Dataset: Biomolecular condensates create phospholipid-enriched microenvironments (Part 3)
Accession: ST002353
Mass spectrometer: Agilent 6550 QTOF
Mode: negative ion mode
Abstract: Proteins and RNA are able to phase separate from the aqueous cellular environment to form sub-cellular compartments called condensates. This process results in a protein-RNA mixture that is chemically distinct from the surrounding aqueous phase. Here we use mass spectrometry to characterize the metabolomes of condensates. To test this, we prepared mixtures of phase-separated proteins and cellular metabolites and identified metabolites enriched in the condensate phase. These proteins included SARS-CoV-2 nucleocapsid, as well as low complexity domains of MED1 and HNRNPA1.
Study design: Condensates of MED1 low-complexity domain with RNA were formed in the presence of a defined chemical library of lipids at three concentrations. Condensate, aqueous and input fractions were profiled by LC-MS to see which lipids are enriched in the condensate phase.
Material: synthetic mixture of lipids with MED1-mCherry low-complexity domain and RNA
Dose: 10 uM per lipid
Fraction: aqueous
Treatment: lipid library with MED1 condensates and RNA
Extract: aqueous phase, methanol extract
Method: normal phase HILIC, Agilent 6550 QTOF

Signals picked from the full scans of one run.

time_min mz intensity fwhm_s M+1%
2.82 202.998 5.1e4 5 -
2.82 302.993 4.9e4 6 -
2.84 248.081 5.7e5 16 30
2.84 789.257 2.9e5 8 39
2.84 241.073 1.7e5 9 27
2.84 579.059 1.2e5 4 -
2.84 775.241 7.9e4 7 -
2.84 213.011 5.7e4 37 -
2.84 234.065 5.3e4 17 -
2.87 89.024 5.8e4 36 -
2.91 326.031 2.7e5 54 20
2.91 234.005 1.8e5 52 -
2.91 138.020 7.9e4 26 -
2.91 417.071 6.0e4 77 -
2.92 130.957 7.7e4 27 -
2.96 402.083 6.8e5 15 16
2.97 137.036 1.4e5 15 -
2.97 109.992 8.4e4 16 -
2.97 190.015 5.9e4 59 -
3.06 639.089 5.9e4 31 -
3.11 105.019 1.1e5 16 -
3.17 391.009 4.5e5 163 22
3.19 369.059 9.2e4 58 -
3.19 144.996 8.0e4 22 -
3.21 351.049 1.1e5 60 -
3.42 248.974 1.2e6 230 -
3.47 116.929 1.0e5 137 -
3.55 289.268 5.4e4 12 -
3.62 94.995 6.8e4 212 -
3.72 167.002 5.4e4 31 -
3.78 125.001 1.4e5 14 -
3.85 473.034 7.1e4 130 -
4.00 152.987 1.2e6 35 4
4.00 445.076 1.1e5 34 -
4.01 68.996 7.0e4 413 -
4.03 112.986 3.3e5 416 -
4.03 155.000 5.0e4 25 -
4.07 112.938 4.1e5 26 -
4.08 405.027 1.3e5 23 -
4.08 160.936 5.3e4 73 -
4.13 154.996 5.2e4 20 -
4.15 145.540 1.5e5 151 -
4.16 145.039 1.3e6 120 -
4.18 123.044 2.1e5 159 -
4.20 61.988 5.0e4 171 -
4.53 291.086 2.4e7 324 -
4.61 273.073 7.8e4 315 -
4.64 294.091 6.9e4 317 -
4.71 292.087 4.3e6 316 17
4.74 247.093 9.3e4 318 -
5.17 292.156 2.1e5 26 -
5.50 341.109 6.7e4 22 -
5.52 445.076 1.3e5 22 -
5.54 152.987 1.3e6 20 4
5.59 182.997 6.6e4 30 -
5.75 405.027 7.5e4 69 -
5.79 112.938 1.9e5 80 -
5.87 292.156 2.1e5 14 -
6.10 138.984 6.2e4 68 -
6.20 289.272 4.9e4 7 -
6.36 208.065 1.6e5 8 -
6.61 289.268 5.0e4 13 -
6.84 605.155 3.3e5 185 23
7.16 335.048 1.4e6 17 10
7.16 315.041 3.6e5 66 13
7.17 161.021 3.2e5 18 -
7.37 147.030 9.3e4 13 -
7.51 171.067 4.6e5 13 9
7.54 919.227 5.1e4 59 -
7.64 369.060 1.5e5 103 -
7.67 187.063 7.7e4 17 -
7.72 351.050 1.8e5 110 -
7.85 187.098 9.2e4 10 -
7.87 191.056 7.3e4 12 -
7.87 173.046 5.2e4 10 -
7.90 192.088 3.6e5 10 -
7.92 193.087 5.6e4 129 -
7.95 205.072 7.9e4 22 -
7.95 241.109 5.9e4 257 -
7.97 117.020 1.7e5 8 -
7.97 161.044 5.0e4 12 -
8.04 170.082 8.3e4 54 -
8.09 174.041 7.2e5 13 7
8.09 313.065 1.7e5 121 13
8.10 171.067 6.3e5 29 9
8.10 127.076 6.8e4 27 -
8.10 116.035 5.9e4 17 -
8.12 160.026 9.3e5 14 -
8.18 191.056 1.4e5 9 -
8.22 133.015 4.4e6 12 4
8.22 236.988 3.9e5 14 11
8.22 115.004 1.8e5 12 -
8.22 235.992 1.0e5 14 -
8.23 314.967 5.5e4 13 -
8.27 401.302 1.2e5 10 23
8.28 136.992 4.7e4 11 -
8.30 283.264 2.3e5 326 22
8.32 88.988 3.8e5 12 -
8.32 227.202 7.6e4 280 -
8.32 269.248 5.2e4 282 -
